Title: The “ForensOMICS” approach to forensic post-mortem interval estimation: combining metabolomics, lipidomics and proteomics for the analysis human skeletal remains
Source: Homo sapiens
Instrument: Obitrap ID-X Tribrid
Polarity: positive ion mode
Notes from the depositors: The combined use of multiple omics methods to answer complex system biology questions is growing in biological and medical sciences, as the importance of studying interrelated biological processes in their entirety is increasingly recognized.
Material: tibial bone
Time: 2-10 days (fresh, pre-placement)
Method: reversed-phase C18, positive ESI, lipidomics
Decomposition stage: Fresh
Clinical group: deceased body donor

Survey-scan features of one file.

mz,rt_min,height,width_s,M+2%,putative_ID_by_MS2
907.772,12.51,6.1e6,2,-,
933.795,12.51,4.3e6,3,-,
928.834,12.53,2.7e7,7,23,
927.822,12.53,7.0e6,13,-,
935.811,12.58,5.1e6,3,-,
847.760,12.61,6.6e6,5,-,
916.797,12.61,4.5e6,5,-,
872.772,12.62,1.1e7,4,-,
934.807,12.62,1.0e7,3,-,
908.790,12.62,9.7e6,3,-,
904.761,12.62,9.1e6,3,-,
898.787,12.62,5.7e6,3,-,
930.777,12.62,5.6e6,3,-,
878.744,12.62,5.5e6,3,-,
820.741,12.63,6.9e6,5,-,TG 48:2; C51H94O6 [M+NH4]+
926.819,12.65,9.2e6,13,-,TG 56:5; C59H104O6 [M+NH4]+
848.772,12.67,3.3e7,2,-,TG 50:2; C53H98O6 [M+NH4]+
823.760,12.67,5.1e6,2,-,
862.788,12.68,5.2e7,5,25,
888.803,12.68,3.8e7,7,-,TG 53:3; C56H102O6 [M+NH4]+
836.772,12.68,1.8e7,5,19,TG 49:1; C52H98O6 [M+NH4]+
867.743,12.68,5.9e6,7,24,
916.834,12.69,9.8e6,6,20,
893.759,12.69,4.6e6,8,18,
914.819,12.69,4.2e6,4,-,
906.776,12.70,3.6e7,2,-,
932.792,12.70,2.7e7,2,-,
904.761,12.70,2.4e7,3,-,
934.807,12.70,1.9e7,3,-,
930.777,12.70,1.5e7,3,-,
846.756,12.70,1.4e7,2,-,TG 50:3; C53H96O6 [M+NH4]+
814.077,12.70,1.3e7,4,-,
878.746,12.70,1.3e7,6,-,
755.533,12.70,1.2e7,3,-,
570.459,12.70,1.2e7,2,-,
880.758,12.70,1.2e7,2,-,
992.748,12.70,1.1e7,2,17,
872.772,12.70,1.1e7,4,-,
1036.774,12.70,1.1e7,3,19,
948.722,12.70,1.0e7,2,15,
526.433,12.70,1.0e7,4,-,
1168.853,12.70,1.0e7,2,28,
1080.801,12.70,1.0e7,3,21,
922.772,12.70,9.5e6,5,-,
820.740,12.70,9.5e6,2,-,TG 48:2; C51H94O6 [M+NH4]+
614.486,12.70,9.4e6,4,-,
1124.827,12.70,9.4e6,4,-,
857.601,12.70,9.2e6,3,-,
658.512,12.70,9.1e6,2,-,
860.669,12.70,8.9e6,3,20,
904.695,12.70,8.4e6,4,15,
778.048,12.70,8.3e6,4,-,
948.787,12.70,8.0e6,5,-,
816.643,12.70,7.3e6,3,-,
702.539,12.70,7.1e6,4,-,
950.803,12.70,6.5e6,5,-,
1096.796,12.70,6.5e6,2,-,
1008.743,12.70,6.5e6,2,23,
512.418,12.70,6.4e6,4,-,
879.614,12.70,6.4e6,4,-,
1052.769,12.70,6.3e6,2,-,
964.716,12.70,6.3e6,3,-,
920.690,12.70,6.2e6,3,-,
898.786,12.70,6.1e6,2,-,
822.075,12.70,5.9e6,3,-,
772.617,12.70,5.8e6,3,17,
556.444,12.70,5.8e6,4,-,
600.470,12.70,5.8e6,3,-,
1140.822,12.70,5.4e6,3,27,
728.591,12.70,5.4e6,2,-,
644.497,12.70,5.3e6,2,-,
1184.848,12.70,5.2e6,3,-,
876.664,12.70,5.1e6,4,-,
746.565,12.70,5.0e6,2,-,
911.734,12.70,4.9e6,2,-,
844.087,12.70,4.8e6,4,-,
766.658,12.70,4.7e6,2,-,
788.612,12.70,4.7e6,3,-,
901.628,12.70,4.7e6,4,-,
818.726,12.70,4.7e6,5,-,
853.730,12.70,4.5e6,4,-,
832.638,12.70,4.4e6,4,-,
874.788,12.74,5.1e7,2,-,TG 52:3; C55H100O6 [M+NH4]+
848.772,12.74,2.9e7,2,-,TG 50:2; C53H98O6 [M+NH4]+
900.804,12.74,2.6e7,2,-,
906.777,12.74,2.6e7,2,-,
932.793,12.74,2.1e7,2,-,
748.038,12.74,1.8e7,6,-,
570.460,12.74,1.7e7,2,-,
526.434,12.74,1.7e7,2,-,
791.562,12.74,1.6e7,2,-,
614.486,12.74,1.5e7,2,-,
1036.775,12.74,1.3e7,2,20,
934.807,12.74,1.3e7,2,-,
992.749,12.74,1.3e7,2,21,
658.513,12.74,1.3e7,2,-,
904.696,12.74,1.3e7,2,12,
1080.801,12.74,1.2e7,2,22,
1124.828,12.74,1.2e7,2,30,
846.757,12.74,1.2e7,2,-,
